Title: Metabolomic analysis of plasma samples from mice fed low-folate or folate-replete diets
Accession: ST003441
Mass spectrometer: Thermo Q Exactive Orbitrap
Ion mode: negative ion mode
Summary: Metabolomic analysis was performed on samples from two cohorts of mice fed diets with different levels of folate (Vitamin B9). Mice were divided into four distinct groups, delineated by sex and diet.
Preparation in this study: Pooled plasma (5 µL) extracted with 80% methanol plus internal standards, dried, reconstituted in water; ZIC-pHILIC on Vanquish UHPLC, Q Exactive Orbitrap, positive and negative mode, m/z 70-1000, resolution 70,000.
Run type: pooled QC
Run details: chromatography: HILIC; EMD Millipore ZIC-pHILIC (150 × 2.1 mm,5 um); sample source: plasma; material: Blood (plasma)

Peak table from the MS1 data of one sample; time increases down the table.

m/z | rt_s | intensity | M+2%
277.925 | 1085 | 8.6e4 | -
142.983 | 1085 | 6.7e4 | -
897.710 | 1086 | 2.3e5 | -
803.074 | 1086 | 1.2e5 | -
696.775 | 1086 | 1.0e5 | -
767.753 | 1086 | 1.0e5 | -
845.230 | 1086 | 9.5e4 | -
613.301 | 1086 | 9.3e4 | -
666.283 | 1086 | 8.9e4 | -
895.707 | 1086 | 8.3e4 | -
979.348 | 1086 | 5.2e4 | -
633.798 | 1086 | 4.8e4 | -
79.865 | 1086 | 4.4e4 | -
168.973 | 1086 | 3.4e4 | -
115.004 | 1086 | 2.7e4 | -
754.088 | 1087 | 2.4e5 | -
123.971 | 1087 | 1.2e5 | -
792.747 | 1087 | 6.5e4 | -
873.717 | 1087 | 6.5e4 | -
683.778 | 1087 | 5.3e4 | -
957.187 | 1087 | 4.3e4 | -
122.033 | 1087 | 2.9e4 | -
373.886 | 1087 | 2.7e4 | -
90.028 | 1087 | 2.5e4 | -
904.203 | 1088 | 4.2e4 | -
931.195 | 1088 | 4.1e4 | -
122.962 | 1090 | 6.4e4 | -
852.718 | 1090 | 6.2e4 | -
739.763 | 1090 | 5.8e4 | -
754.756 | 1090 | 4.6e4 | -
719.099 | 1090 | 4.0e4 | -
979.681 | 1090 | 3.2e4 | -
866.047 | 1090 | 2.5e4 | -
865.378 | 1091 | 4.1e4 | -
194.953 | 1091 | 2.5e4 | -
125.900 | 1092 | 8.7e4 | -
710.778 | 1092 | 8.6e4 | -
885.700 | 1092 | 4.1e4 | -
903.380 | 1092 | 3.7e4 | -
694.767 | 1092 | 2.3e4 | -
763.763 | 1093 | 7.7e4 | -
836.742 | 1093 | 6.9e4 | -
784.086 | 1093 | 5.4e4 | -
869.727 | 1093 | 4.5e4 | -
797.416 | 1093 | 4.4e4 | -
678.119 | 1093 | 3.1e4 | -
890.050 | 1093 | 2.9e4 | -
900.698 | 1093 | 2.8e4 | -
914.028 | 1093 | 2.3e4 | -
604.811 | 1094 | 9.6e4 | -
783.758 | 1094 | 9.2e4 | -
730.775 | 1094 | 8.8e4 | -
657.795 | 1094 | 8.6e4 | -
624.809 | 1094 | 8.5e4 | -
816.744 | 1094 | 6.9e4 | -
799.732 | 1094 | 6.0e4 | -
571.826 | 1094 | 5.6e4 | -
854.729 | 1094 | 5.1e4 | -
889.722 | 1094 | 4.6e4 | -
819.405 | 1094 | 4.2e4 | -
830.054 | 1094 | 4.2e4 | -
922.706 | 1094 | 3.3e4 | -
518.842 | 1094 | 3.2e4 | -
713.441 | 1094 | 3.1e4 | -
938.687 | 1094 | 2.6e4 | -
359.896 | 1095 | 1.4e5 | -
551.828 | 1095 | 1.0e5 | -
746.748 | 1095 | 8.3e4 | -
677.793 | 1095 | 7.8e4 | -
726.750 | 1095 | 7.4e4 | -
640.783 | 1095 | 7.2e4 | -
567.804 | 1095 | 6.9e4 | -
914.724 | 1095 | 6.6e4 | -
587.799 | 1095 | 6.5e4 | -
702.792 | 1095 | 5.9e4 | -
762.094 | 1095 | 5.2e4 | -
808.064 | 1095 | 5.1e4 | -
843.388 | 1095 | 4.8e4 | -
868.060 | 1095 | 4.8e4 | -
832.715 | 1095 | 4.5e4 | -
905.696 | 1095 | 4.1e4 | -
503.824 | 1095 | 2.6e4 | -
737.420 | 1095 | 2.4e4 | -
392.882 | 1097 | 1.7e5 | -
355.874 | 1097 | 1.2e5 | -
424.888 | 1097 | 1.2e5 | -
490.859 | 1097 | 9.8e4 | -
693.767 | 1097 | 6.7e4 | -
530.852 | 1097 | 6.1e4 | -
286.917 | 1097 | 5.1e4 | -
775.771 | 1097 | 3.0e4 | -
445.864 | 1097 | 2.9e4 | -
830.728 | 1097 | 2.8e4 | -
318.923 | 1098 | 2.4e5 | -
278.930 | 1098 | 1.7e5 | -
339.900 | 1098 | 1.4e5 | -
840.707 | 1098 | 1.2e5 | -
808.758 | 1098 | 1.2e5 | -
596.825 | 1098 | 1.2e5 | -
375.870 | 1098 | 1.1e5 | -
